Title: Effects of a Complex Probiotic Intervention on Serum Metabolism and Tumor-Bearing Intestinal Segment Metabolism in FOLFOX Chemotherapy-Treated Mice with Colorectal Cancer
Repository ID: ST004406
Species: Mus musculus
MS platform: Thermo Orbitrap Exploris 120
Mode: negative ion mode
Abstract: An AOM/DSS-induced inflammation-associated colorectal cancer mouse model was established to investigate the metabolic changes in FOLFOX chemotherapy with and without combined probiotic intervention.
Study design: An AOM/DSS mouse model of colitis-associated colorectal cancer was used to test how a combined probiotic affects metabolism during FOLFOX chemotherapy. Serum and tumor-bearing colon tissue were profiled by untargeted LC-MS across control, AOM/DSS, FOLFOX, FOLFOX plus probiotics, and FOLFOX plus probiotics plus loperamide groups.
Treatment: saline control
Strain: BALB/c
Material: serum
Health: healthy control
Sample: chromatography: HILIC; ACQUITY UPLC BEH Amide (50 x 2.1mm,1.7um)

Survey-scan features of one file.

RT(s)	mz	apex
198	417.035	8.0e5
198	649.006	7.8e5
198	101.024	4.4e5
198	73.029	3.0e5
198	116.972	3.0e5
198	1161.491	1.9e6
198	373.009	1.7e6
198	1038.989	1.5e6
198	455.011	1.4e6
198	701.020	1.2e6
198	1173.474	1.1e6
198	740.501	6.6e5
198	96.756	5.6e5
198	335.032	5.4e5
198	875.485	4.9e5
198	968.967	4.8e5
198	82.003	4.7e5
198	499.038	4.5e5
199	1120.490	1.9e6
199	97.672	1.6e6
199	70.449	1.6e6
199	79.560	1.4e6
199	82.111	1.4e6
199	537.014	1.3e6
199	1160.705	1.0e6
199	106.783	1.0e6
199	567.004	8.5e5
199	1114.024	6.3e5
199	103.558	5.6e5
199	155.032	5.6e5
199	88.671	5.6e5
199	117.257	5.3e5
199	957.488	5.1e5
199	85.335	5.1e5
199	483.043	5.0e5
199	118.557	4.8e5
199	93.116	4.4e5
200	756.538	1.5e6
200	100.334	1.2e6
200	94.447	7.5e5
200	115.894	6.2e5
200	949.017	6.2e5
200	581.040	6.1e5
200	99.003	5.9e5
200	785.011	5.4e5
200	306.037	5.4e5
200	80.780	4.9e5
200	534.493	4.8e5
200	1121.673	4.6e5
200	137.759	4.3e5
200	124.001	4.0e5
200	73.111	3.6e5
200	677.492	3.0e5
200	141.004	1.3e6
200	619.017	1.2e6
200	91.222	1.2e6
200	109.445	8.6e5
200	731.009	8.5e5
200	1188.039	7.1e5
200	401.040	5.5e5
200	86.667	4.3e5
200	337.234	2.9e5
201	141.026	1.7e6
201	72.999	1.7e6
201	1050.469	1.5e6
201	575.493	1.4e6
201	1132.472	1.3e6
201	673.025	1.3e6
201	942.994	1.1e6
201	1079.993	1.1e6
201	291.006	9.5e5
201	308.029	3.8e5
202	669.476	1.9e6
202	1061.948	1.5e6
202	1020.946	1.5e6
202	979.945	1.4e6
202	676.990	1.3e6
202	938.944	1.3e6
202	886.464	1.3e6
202	927.464	1.2e6
202	968.465	1.2e6
202	1091.470	1.2e6
202	628.475	1.1e6
202	1009.468	1.0e6
202	845.461	9.7e5
202	1114.929	8.4e5
202	770.973	8.2e5
202	1143.951	8.2e5
202	1062.450	7.9e5
202	980.447	6.3e5
202	636.491	5.8e5
202	1184.952	5.6e5
202	721.956	1.8e6
202	594.987	1.7e6
202	897.942	1.5e6
202	635.987	1.5e6
202	533.990	1.4e6
202	884.952	1.4e6
202	729.972	1.1e6
202	815.939	1.1e6
202	856.941	1.1e6
202	1102.950	1.1e6
202	1032.927	1.0e6
202	804.460	1.0e6
202	950.924	9.4e5
202	553.984	8.3e5
202	782.954	8.0e5
202	966.956	8.0e5
202	1073.929	7.9e5
202	472.002	7.8e5
202	898.444	6.7e5
202	991.926	6.2e5
202	1155.931	5.9e5
202	722.458	5.7e5
202	939.445	5.6e5
202	1003.907	4.3e5
202	1126.911	3.4e5
202	209.003	3.0e5
203	688.970	1.3e6
203	647.969	1.2e6
203	606.968	1.0e6
203	456.043	1.0e6
203	374.041	9.3e5
203	538.046	9.1e5
203	545.970	8.6e5
203	802.950	8.2e5
203	683.487	7.3e5
203	741.952	6.5e5
203	700.951	6.1e5
203	733.936	5.7e5
203	642.486	5.4e5
203	620.049	5.0e5
203	736.469	4.8e5
203	835.936	4.4e5
203	587.473	4.4e5
203	962.906	3.7e5
203	726.013	3.6e5
204	532.981	1.8e6
204	173.017	1.5e6
204	604.017	1.3e6
204	639.953	8.7e5
204	522.015	8.6e5
204	868.921	6.8e5
204	565.967	6.2e5
204	119.016	5.8e5
204	720.947	5.0e5
204	101.024	4.3e5
204	827.921	3.5e5
204	659.949	3.4e5
204	644.010	3.2e5
204	692.935	3.1e5
204	210.035	2.8e5
204	73.029	2.7e5
204	219.174	2.2e5
204	113.024	1.7e5
204	540.075	1.8e6
204	480.055	1.3e6
204	646.039	1.3e6
204	622.078	1.2e6
204	728.042	1.2e6
204	398.052	1.1e6
204	234.046	1.1e6
204	598.952	1.0e6
204	316.049	9.8e5
204	562.058	9.0e5
204	152.043	8.0e5
204	564.037	7.5e5
204	810.045	6.6e5
204	704.081	6.5e5
204	668.021	3.9e5
204	482.034	3.6e5
204	381.007	2.0e5
205	450.978	1.3e6
205	786.919	4.4e5
205	618.948	3.7e5
205	130.050	3.6e5
205	116.071	3.6e5
205	557.951	3.1e5
205	712.932	2.8e5
205	94.980	2.5e5
205	112.051	2.5e5
205	87.008	2.4e5
205	753.933	2.3e5
205	933.884	1.2e5
205	195.050	8.7e4
206	172.957	1.1e6
206	368.975	9.4e5
206	638.944	3.6e5
206	182.031	3.2e5
206	196.993	2.9e5
206	651.934	2.7e5
206	191.019	2.7e5
206	671.931	2.3e5
206	577.947	2.1e5
206	745.917	2.1e5
206	569.932	1.6e5
206	75.008	1.6e5
206	724.913	1.3e5
206	173.957	1.2e5
206	744.909	1.2e5
206	826.912	1.2e5
206	129.019	1.2e5
206	851.882	1.1e5
206	72.993	8.3e4
206	652.436	7.8e4
206	611.434	6.4e4
206	704.916	4.0e5
206	434.947	3.7e5
206	622.914	2.8e5
206	112.985	2.0e5
206	610.933	2.0e5
206	556.942	1.7e5
206	810.881	1.7e5
206	683.911	1.5e5
206	757.898	1.3e5
206	777.896	9.9e4
206	528.930	9.7e4
206	822.860	9.3e4
206	834.842	9.0e4
206	981.808	8.1e4
206	558.453	7.5e4
206	98.024	5.9e4
207	220.118	1.1e6
207	217.002	6.8e5
207	286.972	5.3e5
207	146.082	4.5e5
207	352.944	3.0e5
207	101.980	2.2e5
207	183.027	1.8e5
207	663.915	1.5e5
207	728.877	1.5e5
207	630.930	1.4e5
207	540.911	1.2e5
207	182.988	1.2e5
207	589.928	1.2e5
207	642.910	1.1e5
207	581.912	9.2e4
207	695.893	8.1e4
207	548.927	7.5e4
207	662.906	7.4e4
207	736.893	7.0e4
207	789.876	6.8e4
207	619.451	6.6e4
207	140.993	5.6e4
207	940.807	4.9e4
208	516.950	4.6e5
208	204.970	3.6e5
208	201.025	1.8e5
208	270.941	1.6e5
208	474.939	1.3e5
208	392.937	1.3e5
208	675.895	1.1e5
208	100.985	8.6e4
208	646.875	7.5e4
208	748.875	7.3e4
208	458.908	7.2e4
208	781.860	6.0e4
208	415.305	5.9e4
208	344.957	4.9e4
208	613.889	4.6e4
208	376.905	4.3e4
208	188.939	4.3e4
208	564.872	3.5e4
208	310.934	1.1e5
208	601.907	7.5e4
208	305.248	6.5e4
208	132.867	5.3e4
208	916.846	5.2e4
208	134.865	5.0e4
208	760.856	3.2e4
209	118.050	6.2e5
209	200.053	1.4e5
209	131.034	1.2e5
209	216.087	9.5e4
209	164.977	6.6e4
209	158.043	5.4e4
209	666.870	4.3e4
209	218.005	4.2e4
209	222.035	3.9e4
210	337.093	1.0e5
210	262.954	5.2e4
210	717.398	3.1e4
210	758.399	2.9e4
210	286.059	1.3e6
210	239.076	6.2e5
210	179.055	4.5e5
210	368.062	3.0e5
211	242.051	2.9e5
211	173.092	1.3e5
211	259.129	3.6e4
211	164.071	3.1e4
212	341.108	2.6e5
212	404.103	1.0e5
213	290.019	1.0e6
213	121.029	4.4e5
213	249.996	4.0e5
213	393.083	6.6e4
213	321.146	3.4e4
214	672.968	3.1e4
214	215.092	3.4e4
214	156.027	3.3e4
214	696.929	3.0e4
216	118.051	5.1e5
216	217.119	1.5e5
216	224.023	1.0e5
216	194.905	8.0e4
216	971.987	4.7e4
216	162.939	3.4e4
216	970.477	2.5e4
217	173.009	4.0e4
217	466.952	3.4e4
217	495.964	3.1e4
217	159.066	4.2e4
217	313.930	3.9e4
218	108.093	5.5e4
219	203.028	4.4e5
219	150.030	1.1e5
219	601.019	5.3e4
219	743.042	4.3e4
219	146.959	3.6e4
219	167.931	3.1e4
220	661.039	8.2e4
220	579.037	7.7e4
220	577.057	6.0e4
220	683.021	5.6e4
220	497.034	4.9e4
220	345.068	4.6e4
220	519.016	3.3e4
221	495.055	9.5e4
221	197.033	6.2e4
221	445.130	2.8e4
221	187.060	2.8e4
221	511.029	2.8e4
221	115.003	9.3e5
221	227.064	3.1e5
221	473.073	1.1e5
221	391.070	9.7e4
221	331.049	8.9e4
221	249.015	7.9e4
221	555.076	5.7e4
221	581.103	5.6e4
221	747.087	5.1e4
221	677.013	4.1e4
221	641.124	3.9e4
221	637.078	3.2e4
221	442.157	3.0e4
222	413.052	1.3e5
222	249.046	1.3e5
222	477.118	6.4e4
222	559.121	6.2e4
222	395.115	4.7e4
222	663.105	4.4e4
222	415.145	4.3e4
222	371.041	4.2e4
222	665.084	3.7e4
222	417.097	3.3e4
222	289.038	2.8e4
222	645.170	2.8e4
222	563.166	2.6e4
223	104.035	2.1e5
223	499.100	6.0e4
223	309.067	5.3e4
223	330.031	3.0e4
224	245.113	2.9e4
224	131.046	9.3e5
224	101.024	3.8e5
224	74.024	2.4e5
224	215.032	1.1e5
224	566.169	9.6e4
224	586.085	6.4e4
224	283.028	5.7e4
224	481.006	5.2e4
224	672.132	4.2e4
224	588.151	4.1e4
224	648.172	4.0e4
224	217.028	3.8e4
224	668.088	3.5e4
225	313.112	1.7e6
225	573.217	1.6e6
225	284.098	1.4e6
225	318.095	1.2e6
225	171.006	1.2e6
225	298.113	1.1e6
225	256.094	9.8e5
225	161.045	9.3e5
225	402.163	9.3e5
225	428.108	8.4e5
225	127.051	5.7e5
225	253.008	5.2e5
225	398.118	4.9e5
225	197.021	4.5e5
225	319.089	4.1e5
225	182.022	3.5e5
225	595.199	3.2e5
225	164.038	3.1e5
225	135.029	2.9e5
225	128.035	2.4e5
225	167.043	2.3e5
225	88.040	2.1e5
225	311.108	2.0e5
